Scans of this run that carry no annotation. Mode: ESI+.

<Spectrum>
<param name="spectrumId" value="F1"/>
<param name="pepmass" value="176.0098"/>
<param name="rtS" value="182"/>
<masses>77.002 86.006 86.995 95.009 96.004 104.015 107.001 116.005 146.009</masses>
<heights>8 38 14 100 8 42 11 23 17</heights>
</Spectrum>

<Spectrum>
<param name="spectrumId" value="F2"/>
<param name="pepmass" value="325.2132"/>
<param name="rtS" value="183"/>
<masses>93.074 106.079 107.085 121.102 138.129 163.113 186.928 187.000 212.169 213.167</masses>
<heights>8 11 9 39 58 64 13 10 100 8</heights>
</Spectrum>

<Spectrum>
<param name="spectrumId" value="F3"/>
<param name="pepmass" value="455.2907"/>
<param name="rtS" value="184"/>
<masses>106.065 118.069 146.098 158.098 184.114 185.115 202.122 220.133 234.152 437.281</masses>
<heights>72 21 18 18 100 16 67 24 29 21</heights>
</Spectrum>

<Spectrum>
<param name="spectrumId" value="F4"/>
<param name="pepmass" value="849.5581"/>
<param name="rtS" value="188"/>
<masses>106.066 186.128 204.139 205.140 222.149 389.259 407.270 408.275 425.282 426.284</masses>
<heights>21 32 53 6 12 29 17 7 100 20</heights>
</Spectrum>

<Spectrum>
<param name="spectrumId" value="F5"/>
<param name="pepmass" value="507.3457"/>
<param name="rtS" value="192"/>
<masses>81.070 93.070 95.052 121.101 135.118 138.127 163.112 180.141 222.145 254.174</masses>
<heights>13 17 10 13 16 23 100 17 20 21</heights>
</Spectrum>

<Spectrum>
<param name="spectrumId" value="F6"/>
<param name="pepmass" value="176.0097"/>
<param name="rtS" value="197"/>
<masses>76.998 86.005 86.993 95.009 96.006 104.015 107.001 116.003 125.012 126.010</masses>
<heights>14 56 11 100 14 31 15 14 7 8</heights>
</Spectrum>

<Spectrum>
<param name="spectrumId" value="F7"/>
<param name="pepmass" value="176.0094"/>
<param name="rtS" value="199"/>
<masses>76.998 77.989 86.003 86.991 95.009 96.005 104.014 116.005 125.010 146.009</masses>
<heights>12 10 31 8 100 8 40 28 11 5</heights>
</Spectrum>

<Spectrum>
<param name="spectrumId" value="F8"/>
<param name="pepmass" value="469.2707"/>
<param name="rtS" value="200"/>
<masses>98.062 106.066 122.095 174.130 184.109 204.135 205.140 234.147 262.155 452.253</masses>
<heights>21 41 22 25 20 100 21 97 23 20</heights>
</Spectrum>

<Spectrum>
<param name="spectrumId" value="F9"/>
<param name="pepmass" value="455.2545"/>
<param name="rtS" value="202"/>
<masses>166.065 184.111 211.086 212.094 228.135 324.163 339.171 346.184 419.241 455.254</masses>
<heights>8 10 24 6 6 8 15 7 7 100</heights>
</Spectrum>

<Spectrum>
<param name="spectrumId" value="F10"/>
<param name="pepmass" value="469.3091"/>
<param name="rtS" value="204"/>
<masses>106.065 107.068 146.098 186.130 202.159 204.137 216.136 222.147 248.166 469.309</masses>
<heights>100 16 32 34 16 30 23 24 79 31</heights>
</Spectrum>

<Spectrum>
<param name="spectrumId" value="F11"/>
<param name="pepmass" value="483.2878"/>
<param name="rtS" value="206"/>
<masses>108.078 120.081 132.079 188.142 216.136 234.147 244.134 245.140 465.277 483.288</masses>
<heights>18 66 18 44 57 100 20 18 23 64</heights>
</Spectrum>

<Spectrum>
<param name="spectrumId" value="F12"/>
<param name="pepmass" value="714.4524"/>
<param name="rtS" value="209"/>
<masses>134.097 186.128 204.137 230.153 248.164 249.167 262.180 453.272 467.291 714.448</masses>
<heights>10 19 20 57 80 10 29 11 31 100</heights>
</Spectrum>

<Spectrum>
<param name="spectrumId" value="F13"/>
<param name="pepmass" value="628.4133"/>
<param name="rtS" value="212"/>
<masses>106.065 186.128 204.138 389.260 390.262 407.269 408.276 425.281 610.397 628.414</masses>
<heights>22 33 38 41 11 29 10 20 12 100</heights>
</Spectrum>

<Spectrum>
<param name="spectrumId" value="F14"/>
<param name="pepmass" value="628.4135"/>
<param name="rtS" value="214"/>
<masses>106.066 186.128 204.138 389.260 390.261 407.270 425.281 592.392 610.403 628.414</masses>
<heights>53 68 80 73 14 54 29 10 18 100</heights>
</Spectrum>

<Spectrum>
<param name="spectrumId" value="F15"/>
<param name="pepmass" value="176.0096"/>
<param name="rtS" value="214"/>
<masses>86.003 86.992 95.010 96.002 104.016 116.007 125.012</masses>
<heights>8 6 100 14 17 17 11</heights>
</Spectrum>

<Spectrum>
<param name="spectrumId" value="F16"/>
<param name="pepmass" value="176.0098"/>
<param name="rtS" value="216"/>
<masses>76.999 77.988 86.004 86.992 95.009 96.008 102.956 104.012 146.007 155.015</masses>
<heights>5 8 31 13 100 6 6 20 19 6</heights>
</Spectrum>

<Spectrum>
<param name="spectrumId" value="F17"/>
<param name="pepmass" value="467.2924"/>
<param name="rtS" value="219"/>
<masses>106.065 134.059 148.112 176.144 186.127 204.138 214.121 232.133 236.163 435.260</masses>
<heights>71 64 18 21 100 64 34 63 35 28</heights>
</Spectrum>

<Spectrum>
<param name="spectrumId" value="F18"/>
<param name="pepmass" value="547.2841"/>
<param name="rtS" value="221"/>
<masses>130.063 196.073 202.119 212.068 308.126 372.183 511.263 529.267 530.267 547.291</masses>
<heights>19 21 16 35 18 17 23 100 22 50</heights>
</Spectrum>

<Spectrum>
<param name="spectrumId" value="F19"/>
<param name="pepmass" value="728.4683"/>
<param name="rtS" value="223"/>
<masses>106.063 186.127 204.137 230.153 231.156 248.163 262.179 263.185 467.288 481.305</masses>
<heights>14 30 12 87 12 80 100 17 35 34</heights>
</Spectrum>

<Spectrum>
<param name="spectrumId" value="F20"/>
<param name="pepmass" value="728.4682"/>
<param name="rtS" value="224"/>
<masses>106.065 186.126 204.137 230.154 248.164 262.179 263.184 467.293 481.311 728.460</masses>
<heights>11 40 23 58 45 100 10 39 19 83</heights>
</Spectrum>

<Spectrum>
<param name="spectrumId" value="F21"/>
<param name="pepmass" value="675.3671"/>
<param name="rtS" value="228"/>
<masses>106.065 340.152 431.194 436.212 454.224 639.345 640.345 657.350 658.354 675.366</masses>
<heights>13 10 10 9 13 26 12 51 25 100</heights>
</Spectrum>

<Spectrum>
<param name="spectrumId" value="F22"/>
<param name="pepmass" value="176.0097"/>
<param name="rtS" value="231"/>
<masses>79.022 86.004 86.995 95.008 95.066 96.000 104.016 115.984 116.006 120.970</masses>
<heights>6 33 24 100 5 12 34 7 35 6</heights>
</Spectrum>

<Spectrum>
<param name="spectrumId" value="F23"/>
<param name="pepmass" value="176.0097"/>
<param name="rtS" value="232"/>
<masses>76.999 86.004 86.085 86.994 95.009 97.007 104.013 109.989 116.007 137.002</masses>
<heights>14 70 10 25 100 14 31 12 36 11</heights>
</Spectrum>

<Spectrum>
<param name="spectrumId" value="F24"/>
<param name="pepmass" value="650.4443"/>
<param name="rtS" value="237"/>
<masses>81.048 81.070 95.085 103.056 120.078 131.049 137.134 163.075 164.078 415.193</masses>
<heights>5 29 8 7 6 100 12 35 8 6</heights>
</Spectrum>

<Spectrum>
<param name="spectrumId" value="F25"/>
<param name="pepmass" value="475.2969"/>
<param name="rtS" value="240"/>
<masses>110.023 130.064 131.065 189.161 314.208 346.235</masses>
<heights>11 100 8 5 5 14</heights>
</Spectrum>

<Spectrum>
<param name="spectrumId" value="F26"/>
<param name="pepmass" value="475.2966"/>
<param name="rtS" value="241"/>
<masses>110.022 130.065 131.067 314.210 346.240</masses>
<heights>13 100 11 13 7</heights>
</Spectrum>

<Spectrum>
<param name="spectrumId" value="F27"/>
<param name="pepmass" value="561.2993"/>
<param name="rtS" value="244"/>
<masses>106.066 118.067 196.077 483.267 511.254 529.268 530.271 543.282 544.278 561.292</masses>
<heights>38 24 25 27 40 43 25 45 29 100</heights>
</Spectrum>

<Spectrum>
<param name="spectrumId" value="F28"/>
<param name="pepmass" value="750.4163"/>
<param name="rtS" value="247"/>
<masses>196.075 397.192 415.201 416.199 529.268 530.274 531.281 621.319 622.320 750.409</masses>
<heights>5 4 18 4 10 5 4 19 7 100</heights>
</Spectrum>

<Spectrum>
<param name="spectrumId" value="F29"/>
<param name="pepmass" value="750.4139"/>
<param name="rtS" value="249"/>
<masses>397.191 398.193 414.193 415.201 416.203 417.208 529.271 621.317 622.315 750.411</masses>
<heights>7 4 6 20 6 6 14 31 11 100</heights>
</Spectrum>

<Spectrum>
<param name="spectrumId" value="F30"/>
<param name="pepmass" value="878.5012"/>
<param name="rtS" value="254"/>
<masses>525.274 543.286 544.286 634.328 635.332 657.350 658.355 749.400 750.403 878.494</masses>
<heights>3 12 6 3 2 4 4 4 2 100</heights>
</Spectrum>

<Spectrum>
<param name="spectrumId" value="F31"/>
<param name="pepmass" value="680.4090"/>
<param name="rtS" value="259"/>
<masses>130.065 131.066 187.148 326.212 344.227 408.285 409.297 426.299 427.300 680.404</masses>
<heights>100 9 6 14 11 29 9 40 7 27</heights>
</Spectrum>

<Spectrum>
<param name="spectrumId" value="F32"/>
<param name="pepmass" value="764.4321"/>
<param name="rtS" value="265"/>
<masses>415.200 416.208 429.216 529.268 530.276 543.287 544.284 621.320 635.336 764.427</masses>
<heights>10 4 4 4 3 6 3 5 7 100</heights>
</Spectrum>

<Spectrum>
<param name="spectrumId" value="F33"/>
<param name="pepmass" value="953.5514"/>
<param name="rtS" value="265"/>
<masses>618.335 619.339 732.415 733.412 734.409 748.425 824.386 824.467 825.462 953.548</masses>
<heights>38 27 16 25 8 7 8 46 32 100</heights>
</Spectrum>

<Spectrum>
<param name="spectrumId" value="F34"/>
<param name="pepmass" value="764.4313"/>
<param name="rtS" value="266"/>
<masses>397.189 415.201 416.205 429.218 543.285 544.289 621.316 635.336 636.340 764.427</masses>
<heights>5 13 6 7 10 5 5 14 5 100</heights>
</Spectrum>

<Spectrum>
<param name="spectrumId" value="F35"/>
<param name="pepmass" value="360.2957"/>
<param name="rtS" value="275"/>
<masses>79.021 79.057 125.093 128.084 128.108 153.128 158.072 213.869 265.251 282.280</masses>
<heights>100 13 12 9 18 9 13 8 14 56</heights>
</Spectrum>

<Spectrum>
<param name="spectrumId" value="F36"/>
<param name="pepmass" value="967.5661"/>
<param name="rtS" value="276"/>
<masses>402.190 429.213 543.284 544.291 601.331 618.326 686.397 732.406 838.469 967.558</masses>
<heights>8 9 12 10 8 11 7 7 7 100</heights>
</Spectrum>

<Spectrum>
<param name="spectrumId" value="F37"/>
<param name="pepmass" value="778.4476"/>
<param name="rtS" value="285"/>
<masses>397.188 415.201 429.216 430.216 543.284 544.292 635.334 636.340 649.350 778.442</masses>
<heights>4 5 15 6 8 6 11 5 8 100</heights>
</Spectrum>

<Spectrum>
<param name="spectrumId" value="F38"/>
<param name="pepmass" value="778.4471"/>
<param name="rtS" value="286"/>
<masses>397.193 415.204 416.205 429.217 543.283 557.302 635.337 636.338 649.352 778.440</masses>
<heights>8 8 6 17 10 6 15 7 6 100</heights>
</Spectrum>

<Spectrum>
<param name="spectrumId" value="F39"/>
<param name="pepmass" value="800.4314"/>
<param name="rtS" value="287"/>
<masses>131.050 147.114 184.075 186.128 218.018 347.079 348.117 437.189 451.197 800.422</masses>
<heights>9 6 6 5 6 7 5 8 14 100</heights>
</Spectrum>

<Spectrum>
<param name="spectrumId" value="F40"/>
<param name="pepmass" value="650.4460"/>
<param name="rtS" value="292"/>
<masses>81.071 103.054 131.049 132.054 163.075 283.098</masses>
<heights>5 15 100 9 29 4</heights>
</Spectrum>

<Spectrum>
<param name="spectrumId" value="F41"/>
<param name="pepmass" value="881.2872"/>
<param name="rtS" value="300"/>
<masses>116.052 128.142 172.115 173.119 471.104 472.106 473.102 474.101 475.100</masses>
<heights>32 6 56 6 55 29 100 14 7</heights>
</Spectrum>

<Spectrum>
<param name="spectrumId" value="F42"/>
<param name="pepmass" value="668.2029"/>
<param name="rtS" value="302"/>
<masses>116.053 128.142 140.146 172.115 279.040 464.112 465.113 466.112</masses>
<heights>8 5 4 4 8 100 17 29</heights>
</Spectrum>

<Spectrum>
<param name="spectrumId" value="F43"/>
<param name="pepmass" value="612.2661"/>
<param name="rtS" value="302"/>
<masses>116.055 128.143 133.088 172.117 204.092 225.040 285.001 355.084 371.107 436.123</masses>
<heights>31 11 17 100 48 17 9 12 10 10</heights>
</Spectrum>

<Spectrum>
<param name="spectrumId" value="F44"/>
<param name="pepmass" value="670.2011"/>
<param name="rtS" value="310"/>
<masses>116.053 128.142 172.116 205.007 219.019 464.113 465.118 466.112 467.111 468.109</masses>
<heights>15 12 14 6 6 16 17 100 16 16</heights>
</Spectrum>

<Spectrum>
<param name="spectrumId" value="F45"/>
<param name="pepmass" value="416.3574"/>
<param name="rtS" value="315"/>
<masses>79.021 83.085 111.117 135.117 163.148 303.307 321.313 322.324 338.342 339.344</masses>
<heights>100 9 8 13 7 12 24 7 100 10</heights>
</Spectrum>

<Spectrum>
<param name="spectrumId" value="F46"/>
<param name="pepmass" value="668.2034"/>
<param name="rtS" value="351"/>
<masses>116.051 128.143 464.112 465.111 466.110</masses>
<heights>7 7 100 24 20</heights>
</Spectrum>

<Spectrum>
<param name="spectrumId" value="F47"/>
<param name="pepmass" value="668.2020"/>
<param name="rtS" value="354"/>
<masses>116.051 128.143 227.043 279.041 464.109 465.110 466.108</masses>
<heights>7 6 4 5 100 21 15</heights>
</Spectrum>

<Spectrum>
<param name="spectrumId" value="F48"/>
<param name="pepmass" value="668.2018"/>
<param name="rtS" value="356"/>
<masses>116.053 128.143 279.042 464.111 465.111 466.112</masses>
<heights>5 6 4 100 19 11</heights>
</Spectrum>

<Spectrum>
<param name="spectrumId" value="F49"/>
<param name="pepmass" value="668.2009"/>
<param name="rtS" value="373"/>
<masses>116.053 128.143 279.043 464.059 464.113 465.116 466.112</masses>
<heights>4 8 7 4 100 26 15</heights>
</Spectrum>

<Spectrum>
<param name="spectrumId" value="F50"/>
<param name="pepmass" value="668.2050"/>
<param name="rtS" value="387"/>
<masses>116.053 128.144 279.044 345.119 464.114 465.119 466.113</masses>
<heights>5 5 6 4 100 20 11</heights>
</Spectrum>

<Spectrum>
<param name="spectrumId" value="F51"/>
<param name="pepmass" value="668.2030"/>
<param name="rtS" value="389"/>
<masses>116.053 128.145 227.043 279.041 345.113 464.113 465.113 466.107</masses>
<heights>5 7 5 9 6 100 22 10</heights>
</Spectrum>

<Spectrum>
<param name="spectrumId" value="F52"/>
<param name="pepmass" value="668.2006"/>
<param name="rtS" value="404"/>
<masses>116.054 128.142 279.039 464.110 465.108 466.108</masses>
<heights>7 8 6 100 17 11</heights>
</Spectrum>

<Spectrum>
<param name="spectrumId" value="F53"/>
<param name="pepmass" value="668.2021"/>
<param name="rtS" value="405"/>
<masses>116.054 128.141 279.043 345.111 464.108 465.110 466.104</masses>
<heights>9 7 5 5 100 19 11</heights>
</Spectrum>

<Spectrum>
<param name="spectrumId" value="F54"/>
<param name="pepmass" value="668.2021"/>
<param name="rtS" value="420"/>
<masses>116.052 128.143 140.143 279.037 345.111 464.107 465.109 466.104</masses>
<heights>7 7 6 8 7 100 25 16</heights>
</Spectrum>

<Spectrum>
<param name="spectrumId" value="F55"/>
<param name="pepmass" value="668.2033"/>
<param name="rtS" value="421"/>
<masses>116.052 128.142 279.039 464.112 465.117 466.111</masses>
<heights>4 7 5 100 17 12</heights>
</Spectrum>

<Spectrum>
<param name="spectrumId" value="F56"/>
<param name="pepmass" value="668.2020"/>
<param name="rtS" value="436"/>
<masses>116.054 172.115 345.112 464.113 465.115 466.112</masses>
<heights>7 6 5 100 14 12</heights>
</Spectrum>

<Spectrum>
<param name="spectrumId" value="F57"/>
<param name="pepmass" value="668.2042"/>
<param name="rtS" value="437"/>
<masses>116.054 128.142 140.144 279.039 345.114 464.110 465.113 466.109</masses>
<heights>7 5 4 6 4 100 15 10</heights>
</Spectrum>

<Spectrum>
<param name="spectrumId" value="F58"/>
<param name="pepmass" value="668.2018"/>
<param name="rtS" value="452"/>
<masses>116.054 128.143 172.116 464.113 465.116 466.108</masses>
<heights>6 7 4 100 12 10</heights>
</Spectrum>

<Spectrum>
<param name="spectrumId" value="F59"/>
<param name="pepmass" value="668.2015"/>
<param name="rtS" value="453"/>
<masses>116.052 128.143 279.041 464.113 465.115 466.114</masses>
<heights>8 5 7 100 19 14</heights>
</Spectrum>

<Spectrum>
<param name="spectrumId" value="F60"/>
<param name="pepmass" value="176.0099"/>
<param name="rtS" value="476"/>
<masses>76.999 86.004 86.994 95.008 95.998 104.013 116.005 125.010 146.003</masses>
<heights>18 41 8 100 7 29 44 11 5</heights>
</Spectrum>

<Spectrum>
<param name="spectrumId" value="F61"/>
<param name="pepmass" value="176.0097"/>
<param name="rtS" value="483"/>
<masses>77.988 86.004 86.994 95.009 96.006 104.015 107.002 116.006 125.010 146.007</masses>
<heights>7 23 12 100 8 28 6 33 10 15</heights>
</Spectrum>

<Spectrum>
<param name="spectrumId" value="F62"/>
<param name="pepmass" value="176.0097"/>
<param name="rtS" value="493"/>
<masses>76.997 77.987 86.001 86.984 95.009 104.014 105.016 107.992 116.005 146.006</masses>
<heights>10 6 35 5 100 62 5 6 28 22</heights>
</Spectrum>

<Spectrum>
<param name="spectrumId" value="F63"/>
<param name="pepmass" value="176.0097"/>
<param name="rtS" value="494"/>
<masses>86.004 86.993 95.010 96.000 99.006 104.015 116.003 117.998 125.011 146.009</masses>
<heights>42 6 100 34 6 31 22 6 11 7</heights>
</Spectrum>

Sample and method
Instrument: Maxis II HD Bruker q-TOF
Preparation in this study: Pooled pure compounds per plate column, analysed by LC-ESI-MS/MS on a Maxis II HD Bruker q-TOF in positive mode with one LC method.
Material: 7-(2-aminophenyl)heptanoic acid
Run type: standard
Study: NIH NGC Natural Products 2406 Standards analyzed by untargeted LC-MS/MS in positive ionization mode - part 1
